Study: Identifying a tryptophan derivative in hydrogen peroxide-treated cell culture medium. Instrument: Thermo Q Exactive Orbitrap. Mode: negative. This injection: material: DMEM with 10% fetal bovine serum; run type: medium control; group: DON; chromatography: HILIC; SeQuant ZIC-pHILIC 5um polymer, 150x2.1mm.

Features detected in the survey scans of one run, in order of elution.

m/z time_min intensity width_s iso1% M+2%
158.934 14.40 5.1e4 22 - -
238.901 14.40 3.4e4 18 - -
94.996 14.44 4.8e4 38 - -
336.869 14.44 3.6e4 16 - -
238.891 14.44 2.8e4 15 - -
91.037 14.44 2.6e4 71 - -
456.809 14.47 2.9e4 7 - -
330.851 14.47 2.6e4 26 - -
352.833 14.47 2.4e4 9 - -
83.024 14.49 8.8e4 219 - -
96.993 14.49 5.3e4 8 - -
96.974 14.51 1.9e5 4 - -
138.936 14.51 3.4e4 7 - -
905.065 14.51 2.5e4 16 - -
98.972 14.53 7.3e4 19 - -
279.344 14.53 3.2e4 16 - -
97.963 14.56 1.9e5 14 - -
232.883 14.56 9.9e4 26 - -
98.937 14.56 7.1e4 8 - -
178.912 14.56 6.5e4 15 - -
217.908 14.56 2.6e4 22 - -
292.895 14.58 2.3e5 16 - -
330.842 14.58 1.7e5 19 - -
314.865 14.58 1.6e5 18 21 26
79.956 14.58 1.4e5 15 - -
236.883 14.58 1.2e5 16 - -
134.915 14.58 6.5e4 20 - -
180.942 14.58 5.6e4 18 - -
96.697 14.58 4.3e4 8 - -
196.872 14.58 3.8e4 14 - -
97.222 14.58 3.8e4 15 - -
279.341 14.58 3.7e4 11 - -
628.511 14.58 3.4e4 16 - -
294.891 14.58 3.3e4 14 - -
226.266 14.58 3.3e4 11 - -
218.885 14.58 3.2e4 12 - -
115.442 14.58 2.7e4 11 - -
197.922 14.58 2.6e4 18 - -
186.999 14.58 2.5e4 16 - -
133.887 14.58 2.5e4 16 - -
232.874 14.60 1.0e5 15 - -
198.918 14.60 9.1e4 16 - -
98.937 14.60 8.3e4 14 - -
308.048 14.60 6.1e4 12 - -
198.927 14.60 5.7e4 16 - -
100.959 14.60 5.0e4 14 - -
156.938 14.60 4.7e4 18 - -
120.937 14.60 4.5e4 16 - -
905.053 14.60 3.8e4 14 - -
353.542 14.60 3.5e4 14 - -
196.974 14.60 2.3e4 15 - -
114.018 14.60 2.3e4 15 - -
133.885 14.60 2.2e4 12 - -
218.905 14.63 1.1e5 23 - -
91.029 14.63 3.3e4 29 - -
196.972 14.63 3.1e4 19 - -
256.890 14.63 2.9e4 14 - -
97.223 14.63 2.4e4 12 - -
96.695 14.63 2.3e4 14 - -
255.894 14.63 2.3e4 18 - -
80.964 14.65 1.0e5 31 - -
127.896 14.65 7.4e4 258 - -
412.844 14.65 5.8e4 19 - -
136.952 14.65 4.3e4 17 - -
412.833 14.65 3.3e4 11 - -
461.770 14.65 3.0e4 12 - -
272.905 14.65 2.9e4 20 - -
226.269 14.65 2.7e4 18 - -
122.992 14.65 2.4e4 27 - -
194.828 14.65 2.3e4 15 - -
388.936 14.67 6.5e4 12 - -
144.979 14.67 3.2e4 8 - -
218.913 14.67 2.3e4 24 - -
290.968 14.69 2.2e5 12 - -
98.965 14.69 1.7e5 18 - -
93.018 14.69 6.0e4 41 - -
450.792 14.69 3.2e4 19 - -
338.855 14.69 2.7e4 7 - -
197.957 14.69 2.3e4 8 - -
434.826 14.71 4.8e4 11 - -
456.809 14.71 4.3e4 8 - -
214.832 14.71 4.0e4 153 - -
434.815 14.71 3.1e4 20 - -
428.819 14.71 2.3e4 9 - -
84.008 14.74 1.7e5 228 - -
336.859 14.74 1.3e5 23 - -
91.039 14.74 8.9e4 8 - -
336.847 14.74 2.4e4 7 - -
238.891 14.76 4.3e4 9 - -
196.885 14.76 2.7e4 11 - -
85.028 14.78 6.4e4 16 - -
175.936 14.78 5.0e4 67 - -
98.973 14.78 3.1e4 12 - -
192.909 14.78 2.7e4 36 - -
254.856 14.78 2.6e4 7 - -
96.942 14.80 2.2e5 13 - -
129.018 14.80 1.6e5 11 5 -
158.934 14.80 7.2e4 32 - -
111.008 14.80 3.8e4 18 - -
212.834 14.80 3.5e4 373 - -
